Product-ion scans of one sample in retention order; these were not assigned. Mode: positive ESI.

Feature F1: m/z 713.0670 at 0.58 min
#m/e;height (%)
179.0405;100.0
285.0466;90.6
177.0435;81.2
287.0435;56.5
338.0496;48.2
340.0474;43.8
283.0495;41.6
181.0374;21.1
336.0535;14.3
88.0636;10.1
342.0449;8.3
232.0437;7.8
230.0468;5.8
289.0403;5.6

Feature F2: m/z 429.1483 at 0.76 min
#m/e;height (%)
226.0690;100.0
227.0721;15.4
148.0368;11.8
270.8684;3.1

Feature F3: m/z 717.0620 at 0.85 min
#m/e;height (%)
179.0406;100.0
287.0438;79.8
285.0466;71.0
181.0376;62.0
289.0409;50.2
340.0474;49.1
342.0446;37.5
177.0433;35.4
338.0495;24.4
88.0639;12.3
93.0193;10.0
344.0438;9.9
234.0414;9.8
283.0501;9.6

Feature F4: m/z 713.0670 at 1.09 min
#m/e;height (%)
285.0465;100.0
179.0405;90.5
177.0434;81.6
287.0434;58.4
338.0498;57.0
283.0493;42.0
340.0474;42.0
181.0376;20.3
336.0532;15.5
88.0634;9.8
289.0410;8.5
342.0450;8.3
232.0435;7.5
230.0473;5.9

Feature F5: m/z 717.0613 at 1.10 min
#m/e;height (%)
179.0405;100.0
287.0435;95.1
285.0464;53.7
340.0474;53.2
181.0374;52.8
289.0404;47.9
177.0435;42.8
342.0443;41.0
338.0494;20.5
90.0607;9.6
283.0504;9.3
88.0638;8.9
344.0415;8.0
183.0350;6.9

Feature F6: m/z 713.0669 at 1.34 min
#m/e;height (%)
285.0464;100.0
179.0406;97.2
177.0435;84.3
287.0435;52.7
338.0499;50.2
340.0476;44.3
283.0494;41.2
181.0375;21.7
336.0527;12.6
88.0637;10.8
232.0431;8.3
342.0447;7.4
289.0403;6.6
230.0467;4.6

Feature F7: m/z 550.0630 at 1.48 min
#m/e;height (%)
283.0495;100.0
177.0434;81.8
179.0409;58.9
338.0490;54.0
336.0547;29.6
285.0464;21.0
166.1087;15.6
116.1028;13.6

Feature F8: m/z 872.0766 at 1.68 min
#m/e;height (%)
338.0498;100.0
177.0435;67.7
285.0466;65.1
340.0473;55.7
283.0495;49.1
393.0519;48.6
179.0404;47.6
336.0533;43.0
391.0539;41.1
287.0443;34.8
339.0505;30.0
392.0517;28.8
446.0565;22.0
444.0567;19.6

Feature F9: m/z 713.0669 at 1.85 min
#m/e;height (%)
285.0465;100.0
179.0406;95.5
177.0435;82.9
338.0498;55.1
287.0436;54.7
340.0475;40.6
283.0495;36.9
181.0376;21.7
336.0533;14.4
88.0636;10.3
232.0437;8.1
342.0445;7.8
289.0406;7.5
230.0465;4.3

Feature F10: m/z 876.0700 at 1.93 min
#m/e;height (%)
340.0481;100.0
179.0404;75.9
287.0440;75.8
338.0505;63.8
285.0459;63.7
393.0495;60.6
177.0433;58.9
342.0450;52.6
181.0377;40.4
394.0494;35.1
233.8754;30.0
395.0466;29.9
448.0518;27.8
446.0542;27.7

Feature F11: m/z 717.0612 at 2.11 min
#m/e;height (%)
179.0406;100.0
287.0435;91.5
181.0376;61.3
285.0466;60.4
340.0476;52.3
289.0406;50.4
342.0444;42.0
177.0435;38.4
338.0497;20.2
283.0497;10.8
344.0414;10.5
88.0635;9.4
90.0605;6.7
234.0401;6.7

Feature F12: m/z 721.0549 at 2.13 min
#m/e;height (%)
289.0409;100.0
181.0376;97.4
179.0404;76.3
287.0435;73.2
342.0449;50.2
344.0417;30.4
291.0371;29.3
183.0342;25.1
340.0481;21.2
285.0464;17.0
177.0434;15.6
90.0606;13.1
88.0636;6.0
234.0408;5.9

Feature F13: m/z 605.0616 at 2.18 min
#m/e;height (%)
177.0436;100.0
285.0468;86.5
179.0409;84.0
338.0503;61.2
340.0476;53.0
283.0496;52.6
287.0442;32.1
336.0541;27.1
181.0376;12.4
342.0475;9.0
177.1277;9.0
393.0490;8.8
88.0635;8.6
444.0556;5.5

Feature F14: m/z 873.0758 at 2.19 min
#m/e;height (%)
338.0503;100.0
340.0475;79.1
285.0463;77.2
177.0435;72.2
179.0408;69.9
391.0536;53.3
393.0507;49.0
287.0436;47.1
339.0486;38.9
233.8762;36.6
283.0494;36.0
392.0526;28.3
446.0526;26.6
342.0448;26.2

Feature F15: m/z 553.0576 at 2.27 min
#m/e;height (%)
179.0406;100.0
177.0435;75.3
287.0436;62.0
285.0468;60.0
338.0507;43.6
340.0469;42.6
181.0376;30.2
283.0489;28.4
342.0434;21.6
336.0536;10.8
289.0404;9.0
90.0606;7.2
88.0637;6.6
233.8764;5.5

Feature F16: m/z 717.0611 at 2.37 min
#m/e;height (%)
179.0406;100.0
287.0436;89.7
285.0465;60.0
181.0376;58.8
340.0475;48.7
289.0407;46.7
177.0435;39.3
342.0447;38.7
338.0496;21.1
344.0417;10.1
88.0635;9.9
283.0497;9.5
183.0346;8.1
234.0413;7.2

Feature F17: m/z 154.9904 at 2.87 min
#m/e;height (%)
128.0818;100.0
86.0601;28.7
113.1073;5.6
111.0554;5.0

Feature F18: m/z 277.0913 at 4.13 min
#m/e;height (%)
173.0332;100.0
191.0437;47.7
132.0066;27.6
219.0386;23.5
132.9904;14.8
156.0069;13.3
192.0427;7.1
174.0338;6.1

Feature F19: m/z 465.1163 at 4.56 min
#m/e;height (%)
176.0658;100.0
194.0223;16.7
329.1428;16.2
397.1295;11.0
177.0689;6.1

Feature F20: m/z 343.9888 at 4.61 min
#m/e;height (%)
208.0136;100.0
124.9226;69.5
122.9245;53.5
192.0399;39.7
209.0171;10.0
192.9102;9.8
190.9115;4.1

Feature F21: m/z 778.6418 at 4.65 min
#m/e;height (%)
122.9245;100.0
206.8858;90.3
290.8469;60.7
274.8719;21.2
190.9114;10.8
690.8258;6.4
444.4719;6.1
113.1128;5.5

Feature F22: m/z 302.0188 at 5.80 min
#m/e;height (%)
112.0995;100.0
302.0182;21.2
217.0272;20.5
114.9351;8.3
243.0065;8.2
229.9992;8.0
186.0457;4.9
99.0917;4.9
230.0362;4.7
212.0247;4.6
130.9664;4.6
90.9480;4.4
113.1030;4.3
162.0087;4.3

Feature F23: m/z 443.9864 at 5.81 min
#m/e;height (%)
302.0190;100.0
112.0995;72.9
346.0093;64.1
347.0154;35.9
303.0231;25.6
172.0293;16.0
243.0066;13.2
217.0273;11.7
229.9992;9.3
174.0086;8.7
186.0446;5.7
114.9352;5.2
187.0534;5.2
113.1075;4.9

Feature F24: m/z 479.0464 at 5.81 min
#m/e;height (%)
346.0090;100.0
302.0184;97.2
112.0995;67.6
303.0222;12.8
347.0174;9.2
134.0445;7.3
261.0187;7.0
152.0573;6.3
162.0089;5.8
186.0448;5.7
170.9073;5.7
172.0294;5.7
183.9924;5.7
212.0243;5.4

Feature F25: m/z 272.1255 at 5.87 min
#m/e;height (%)
100.1121;100.0
272.1256;13.1
101.1155;11.7
118.1226;5.5

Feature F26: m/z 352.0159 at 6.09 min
#m/e;height (%)
352.0158;100.0
237.0364;96.1
309.0212;72.0
308.0239;70.0
236.0408;55.0
265.0317;36.0
264.0349;30.6
235.0374;24.1
211.9680;15.3
263.0142;10.1
112.0995;10.1
219.0260;10.1
262.0194;9.5
202.0456;9.1

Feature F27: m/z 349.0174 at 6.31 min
#m/e;height (%)
175.1192;100.0
233.0436;35.0
349.0183;28.6
305.0274;26.2
261.0377;13.9
199.0492;4.3
116.0704;4.2
207.9743;4.1
219.0269;3.5
259.0231;3.5
159.0069;3.4
190.0504;3.2

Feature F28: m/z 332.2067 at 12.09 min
#m/e;height (%)
149.0599;100.0
275.1106;77.0
183.9474;11.3
324.0625;10.0
118.0517;9.5
304.8114;9.5
93.1316;8.0

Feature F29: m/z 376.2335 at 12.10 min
#m/e;height (%)
319.1348;100.0
97.0647;32.4
222.5371;20.1
106.6571;19.6
157.2804;19.3
271.3557;18.9
79.5604;18.5
104.5532;16.3

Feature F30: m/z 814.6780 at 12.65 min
#m/e;height (%)
264.2684;100.0
184.0734;81.6
265.2721;16.8
616.6021;14.9
252.2685;14.5
86.0965;8.0
617.6070;7.7
634.6150;5.5
282.2780;5.3
89.0598;4.7
124.9994;4.2
604.5959;4.1
635.6138;3.1

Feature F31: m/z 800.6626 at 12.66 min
#m/e;height (%)
264.2683;100.0
184.0734;51.0
252.2685;19.6
265.2718;18.9
602.5881;17.6
282.2781;8.5
603.5948;8.0
620.5949;5.9
621.5998;4.6
86.0965;3.5
82.0653;3.4

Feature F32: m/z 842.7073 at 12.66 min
#m/e;height (%)
264.2683;100.0
184.0733;47.1
644.6315;21.0
265.2717;19.7
252.2680;15.8
89.0598;12.3
278.2838;11.7
645.6347;10.8
662.6449;9.6
292.2998;9.5
133.0859;8.4
264.2958;4.4
87.0440;4.2
663.6469;4.1

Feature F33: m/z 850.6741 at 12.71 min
#m/e;height (%)
850.6757;100.0
184.0729;14.0
715.2920;5.7
726.6597;5.4
515.9625;4.9
213.8843;4.6
311.8991;4.2
89.0598;4.0
151.8975;3.8
174.0431;3.7

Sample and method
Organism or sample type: Homo sapiens
Acquired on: Q Exactive
Sample: clinical group: cystic fibrosis; extract: methanol, then water/methanol 4:1; material: sputum; method: HILIC positive DDA Q Exactive; aspergillus reads: absent; treatment: tobramycin
Title: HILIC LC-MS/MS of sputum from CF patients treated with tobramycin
